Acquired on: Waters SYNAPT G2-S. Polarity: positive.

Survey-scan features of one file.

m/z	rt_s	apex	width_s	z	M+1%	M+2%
134.117	417	5.1e3	53	-	-	-
214.092	417	4.9e3	24	-	-	-
208.013	417	3.5e3	21	-	-	-
112.896	417	3.3e3	17	-	-	-
176.066	417	3.3e3	16	-	-	-
170.049	417	2.9e3	21	-	-	-
638.192	417	2.3e3	29	-	-	-
522.353	417	2.0e3	53	1	41	-
239.113	417	1.8e3	26	-	-	-
169.098	417	1.8e3	21	-	-	-
114.893	417	1.5e3	16	-	-	-
171.149	417	1.3e3	55	-	-	-
171.114	417	1.2e3	43	-	-	-
782.566	417	1.1e3	24	-	-	-
111.091	417	8.5e2	29	-	-	-
122.071	417	7.3e2	43	-	-	-
120.102	417	6.5e2	36	-	-	-
673.339	417	5.8e2	87	-	-	-
784.584	417	5.4e2	29	-	-	-
593.330	421	5.7e3	16	1	37	21
308.217	421	4.8e3	16	-	-	-
381.250	421	4.7e3	16	-	-	-
186.076	421	4.3e3	17	-	-	-
126.055	421	3.4e3	17	-	-	-
266.160	421	3.2e3	21	-	-	-
178.144	421	2.6e3	55	-	-	-
562.324	421	2.6e3	21	-	-	-
560.307	421	2.5e3	16	-	-	-
209.154	421	2.5e3	53	-	-	-
252.170	421	2.5e3	21	-	-	-
606.292	421	2.4e3	16	-	-	-
544.333	421	2.2e3	29	-	-	-
185.093	421	2.2e3	16	-	-	-
243.171	421	2.0e3	21	-	-	-
409.280	421	1.9e3	21	-	-	-
190.144	421	1.9e3	24	-	-	-
194.117	421	1.5e3	16	-	-	-
213.123	421	1.5e3	29	-	-	-
453.208	421	1.4e3	104	-	-	-
129.102	421	1.4e3	43	-	-	-
348.090	421	1.3e3	24	-	-	-
129.139	421	1.2e3	21	-	-	-
284.137	421	1.1e3	34	-	-	-
475.165	421	1.1e3	26	-	-	-
541.259	421	9.4e2	112	-	-	-
140.002	421	8.6e2	29	-	-	-
164.128	421	8.3e2	21	-	-	-
230.186	421	7.0e2	45	-	-	-
318.069	426	6.2e3	13	-	-	-
230.951	426	5.7e3	13	-	-	-
520.337	426	4.6e3	34	1	34	-
303.059	426	4.4e3	21	-	-	-
144.065	426	4.4e3	21	-	-	-
212.979	426	4.0e3	13	-	-	-
495.237	426	3.9e3	17	-	-	-
558.293	426	3.5e3	21	1	26	-
524.368	426	3.4e3	26	-	-	-
761.218	426	3.3e3	26	-	-	-
701.407	426	3.1e3	12	-	-	-
518.320	426	2.9e3	17	-	-	-
591.319	426	2.9e3	13	-	-	-
568.337	426	2.5e3	26	-	-	-
544.337	426	2.5e3	46	-	-	-
779.149	426	2.3e3	21	-	-	-
409.181	426	2.2e3	38	-	-	-
168.065	426	1.9e3	24	-	-	-
203.103	426	1.8e3	24	-	-	-
255.090	426	1.7e3	24	-	-	-
395.168	426	1.4e3	26	-	-	-
141.040	426	1.0e3	25	-	-	-
294.205	426	9.4e2	38	-	-	-
322.211	426	8.9e2	62	-	-	-
310.132	426	7.8e2	29	-	-	-
166.034	426	6.6e2	34	-	-	-
688.196	426	6.4e2	22	-	-	-
323.194	430	7.2e3	13	-	-	-
297.178	430	5.7e3	24	-	-	-
355.262	430	3.1e3	20	-	-	-
102.055	430	2.0e3	33	-	-	-
290.207	430	1.3e3	91	-	-	-
356.069	430	9.1e2	46	-	-	-
368.424	430	9.0e2	12	-	-	-
299.137	434	7.2e3	25	-	-	-
159.065	434	4.6e3	20	-	-	-
198.160	434	3.8e3	20	-	-	-
348.238	434	1.6e3	13	-	-	-
360.010	438	6.1e3	12	-	-	-
344.036	438	4.7e3	12	-	-	-
174.039	438	4.3e3	12	-	-	-
176.091	438	2.7e3	25	-	-	-
213.157	438	2.2e3	15	-	-	-
284.099	438	2.0e3	12	-	-	-
208.043	443	2.2e3	12	-	-	-
271.074	443	2.1e3	12	-	-	-
310.127	446	5.3e3	12	-	-	-
292.118	446	1.6e3	12	-	-	-
168.033	446	1.4e3	15	-	-	-
194.023	446	1.4e3	12	-	-	-
126.091	446	1.1e3	15	-	-	-
256.964	446	1.1e3	24	-	-	-
160.902	446	8.2e2	29	-	-	-
104.053	446	7.3e2	15	-	-	-
761.390	446	3.4e2	37	-	-	-
357.249	450	7.1e3	12	-	-	-
240.109	450	6.6e3	12	-	-	-
238.093	450	3.7e3	12	-	-	-
171.076	450	3.3e3	25	-	-	-
196.083	450	3.2e3	12	-	-	-
220.082	450	2.1e3	12	-	-	-
168.089	450	8.7e2	25	-	-	-
415.252	450	4.4e2	32	-	-	-
462.267	458	6.9e2	50	-	-	-
203.139	463	1.2e3	32	-	-	-
207.031	463	3.6e2	37	-	-	-
433.247	466	4.1e3	17	-	-	-
797.056	466	1.8e3	12	-	-	-
479.260	466	1.4e3	15	-	-	-
222.170	466	9.3e2	17	-	-	-
244.111	471	5.1e3	15	-	-	-
110.007	471	1.7e3	15	-	-	-
303.232	471	9.8e2	32	-	-	-
331.208	471	5.2e2	33	-	-	-
762.208	471	3.8e2	25	-	-	-
204.111	471	3.7e2	28	-	-	-
777.069	475	7.3e3	20	-	-	-
664.031	475	6.5e3	20	-	-	-
415.002	475	4.6e3	20	-	-	-
541.017	475	4.4e3	20	-	-	-
270.009	475	4.4e3	25	-	-	-
781.060	475	2.9e3	25	-	-	-
290.987	475	2.6e3	20	-	-	-
272.197	475	1.3e3	17	-	-	-
635.308	475	1.3e3	25	-	-	-
180.102	475	1.1e3	29	-	-	-
108.995	475	1.1e3	15	-	-	-
290.207	475	1.0e3	37	-	-	-
687.192	475	8.6e2	29	-	-	-
109.076	475	7.9e2	24	-	-	-
589.330	475	5.1e2	20	-	-	-
157.097	478	5.7e3	12	-	-	-
444.162	478	4.7e3	20	-	-	-
168.150	478	2.9e3	16	-	-	-
796.053	478	1.7e3	25	-	-	-
439.099	478	1.6e3	37	-	-	-
428.187	478	1.0e3	29	-	-	-
835.000	478	7.8e2	29	-	-	-
327.382	478	6.5e2	74	-	-	-
181.170	478	6.3e2	24	-	-	-
145.134	483	3.3e3	12	-	-	-
119.118	483	2.3e3	13	-	-	-
459.474	483	6.9e2	37	-	-	-
166.098	483	6.1e2	24	-	-	-
144.048	487	7.1e3	17	-	-	-
122.071	487	6.8e3	22	-	-	-
332.956	487	5.5e3	17	-	-	-
495.925	487	4.5e3	17	-	-	-
233.063	487	4.5e3	22	-	-	-
473.935	487	4.4e3	17	-	-	-
511.900	487	4.0e3	17	-	-	-
169.986	487	3.9e3	29	-	-	-
310.967	487	3.2e3	29	-	-	-
489.909	487	3.2e3	22	-	-	-
636.905	487	2.8e3	17	-	-	-
203.932	487	2.8e3	22	-	-	-
479.950	487	2.3e3	17	-	-	-
120.045	487	2.3e3	17	-	-	-
350.927	487	2.0e3	29	-	-	-
620.931	487	2.0e3	17	-	-	-
457.961	487	1.9e3	17	-	-	-
316.982	487	1.4e3	32	-	-	-
187.957	487	1.3e3	29	-	-	-
598.943	487	1.2e3	25	-	-	-
453.951	487	9.4e2	29	-	-	-
437.977	487	8.6e2	29	-	-	-
614.923	487	8.4e2	29	-	-	-
312.960	487	5.8e2	29	-	-	-
160.097	492	4.8e3	17	-	-	-
833.009	492	4.4e3	22	-	-	-
435.980	492	4.2e3	29	-	-	-
848.983	492	3.9e3	33	-	-	-
451.953	492	3.6e3	29	-	-	-
281.049	492	3.6e3	22	-	-	-
137.060	492	2.6e3	13	-	-	-
201.160	492	2.6e3	17	-	-	-
701.982	492	2.3e3	29	-	-	-
817.037	492	2.1e3	41	-	-	-
247.051	492	2.0e3	24	-	-	-
723.966	492	2.0e3	29	-	-	-
641.290	492	2.0e3	17	-	-	-
294.999	492	1.8e3	36	-	-	-
576.969	492	1.3e3	37	-	-	-
815.021	492	1.0e3	37	-	-	-
688.016	492	6.1e2	29	-	-	-
686.010	495	4.2e3	38	-	-	-
134.118	495	3.3e3	36	-	-	-
827.000	495	3.1e3	36	-	-	-
326.943	495	2.3e3	22	-	-	-
666.664	495	1.8e3	33	-	-	-
560.995	495	1.8e3	17	-	-	-
265.154	495	1.8e3	17	-	-	-
